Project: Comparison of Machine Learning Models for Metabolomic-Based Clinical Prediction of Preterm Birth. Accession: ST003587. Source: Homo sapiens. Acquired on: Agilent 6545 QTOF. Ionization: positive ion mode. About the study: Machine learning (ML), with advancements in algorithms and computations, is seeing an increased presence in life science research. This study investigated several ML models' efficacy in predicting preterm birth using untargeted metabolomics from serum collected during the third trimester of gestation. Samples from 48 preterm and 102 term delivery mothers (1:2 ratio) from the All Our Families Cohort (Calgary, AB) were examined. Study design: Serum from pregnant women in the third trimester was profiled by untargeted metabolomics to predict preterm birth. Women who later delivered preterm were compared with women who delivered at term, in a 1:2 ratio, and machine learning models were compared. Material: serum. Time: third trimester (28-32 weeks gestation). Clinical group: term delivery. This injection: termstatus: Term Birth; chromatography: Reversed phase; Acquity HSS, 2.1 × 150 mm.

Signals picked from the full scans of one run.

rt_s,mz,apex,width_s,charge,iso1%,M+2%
105,282.094,9.9e2,7,-,-,-
105,179.079,9.9e2,6,-,-,-
105,170.078,9.9e2,8,-,-,-
105,226.143,9.8e2,11,-,-,-
105,162.036,2.7e3,6,2,16,-
105,217.064,9.3e2,2,-,-,-
105,166.047,8.1e2,6,-,-,-
106,175.059,5.4e3,6,-,-,-
106,237.034,3.2e3,5,-,-,-
106,155.068,2.5e3,6,-,-,-
106,72.937,2.4e3,76,-,-,-
106,116.012,1.8e3,5,-,-,-
106,154.047,5.3e3,6,1,7,-
106,109.023,1.4e3,6,-,-,-
106,107.541,1.1e3,5,-,-,-
107,131.001,4.7e3,8,-,-,-
107,133.051,3.4e3,5,-,-,-
107,219.053,1.8e3,5,-,-,-
107,87.028,1.2e3,5,-,-,-
107,227.052,9.4e2,14,-,-,-
107,166.017,2.6e3,5,-,-,-
107,275.047,2.5e3,4,-,-,-
107,395.058,2.3e3,4,1,13,-
107,184.028,2.2e3,6,-,-,-
107,361.076,2.1e3,6,1,16,-
107,97.991,1.9e3,6,-,-,-
107,293.053,1.3e3,4,-,-,-
107,181.989,1.2e3,7,-,-,-
107,277.094,1.1e3,4,-,-,-
107,253.066,8.4e2,5,-,-,-
107,217.038,8.1e2,6,-,-,-
107,113.963,6.1e3,73,1,5,-
107,247.048,3.0e3,4,-,-,-
107,190.045,1.9e3,12,1,18,-
108,269.030,2.8e3,4,1,13,-
108,193.997,1.5e3,41,-,-,-
108,56.964,1.2e3,7,-,-,-
108,143.001,1.0e3,7,-,-,-
108,258.118,1.8e3,6,-,-,-
108,69.033,1.4e3,6,-,-,-
108,210.988,9.9e2,8,-,-,-
108,281.053,7.9e2,7,-,-,-
108,303.035,1.1e3,10,-,-,-
108,69.515,8.6e2,5,-,-,-
109,419.118,8.3e2,5,-,-,-
109,299.107,2.2e3,5,1,15,-
110,293.090,5.8e3,6,1,12,-
110,190.107,1.6e3,8,-,-,-
110,233.099,1.1e3,9,-,-,-
111,168.122,2.5e3,7,-,-,-
111,141.049,2.3e3,6,-,-,-
111,170.070,2.0e3,4,2,18,-
111,252.038,1.9e3,6,-,-,-
111,89.059,1.8e3,7,-,-,-
111,95.527,9.6e2,6,-,-,-
111,189.051,2.5e3,8,-,-,-
112,103.086,8.2e2,5,-,-,-
113,297.091,1.4e3,6,-,-,-
113,284.111,1.3e3,21,-,-,-
113,209.092,1.4e3,7,-,-,-
113,143.067,3.8e3,6,-,-,-
114,255.083,2.0e3,11,-,-,-
114,102.014,9.6e2,7,-,-,-
114,176.127,1.6e3,7,-,-,-
115,116.016,5.8e3,6,-,-,-
115,220.057,9.0e2,5,-,-,-
115,259.078,6.6e3,13,1,11,-
115,168.063,3.3e3,7,-,-,-
115,293.146,2.4e3,5,-,-,-
115,210.073,2.0e3,6,-,-,-
115,157.046,1.6e3,6,-,-,-
115,137.998,1.2e3,6,-,-,-
116,202.107,1.5e3,6,-,-,-
116,171.020,4.9e3,5,-,-,-
116,223.105,4.0e3,7,1,12,-
116,149.037,1.1e3,5,-,-,-
116,276.112,1.1e3,9,-,-,-
117,90.091,2.4e3,9,-,-,-
117,154.084,9.3e2,8,-,-,-
117,196.094,9.1e2,6,-,-,-
117,124.544,7.8e2,10,-,-,-
117,235.035,1.4e3,2,-,-,-
117,184.058,1.1e3,7,-,-,-
118,141.072,3.1e3,8,-,-,-
118,303.103,2.4e3,10,-,-,-
118,237.084,1.2e3,7,-,-,-
118,242.099,1.1e3,9,-,-,-
118,93.010,9.0e2,8,-,-,-
119,100.075,3.4e3,9,-,-,-
119,139.033,2.6e3,8,-,-,-
119,181.058,2.2e3,6,-,-,-
119,159.076,1.1e3,7,-,-,-
119,277.059,8.4e2,8,-,-,-
119,167.031,5.1e3,7,1,7,-
119,242.063,1.6e3,7,-,-,-
119,184.094,1.9e3,12,-,-,-
119,245.062,1.9e3,7,-,-,-
119,182.078,1.7e3,8,-,-,-
119,167.002,1.2e3,7,-,-,-
120,172.133,6.3e3,6,-,-,-
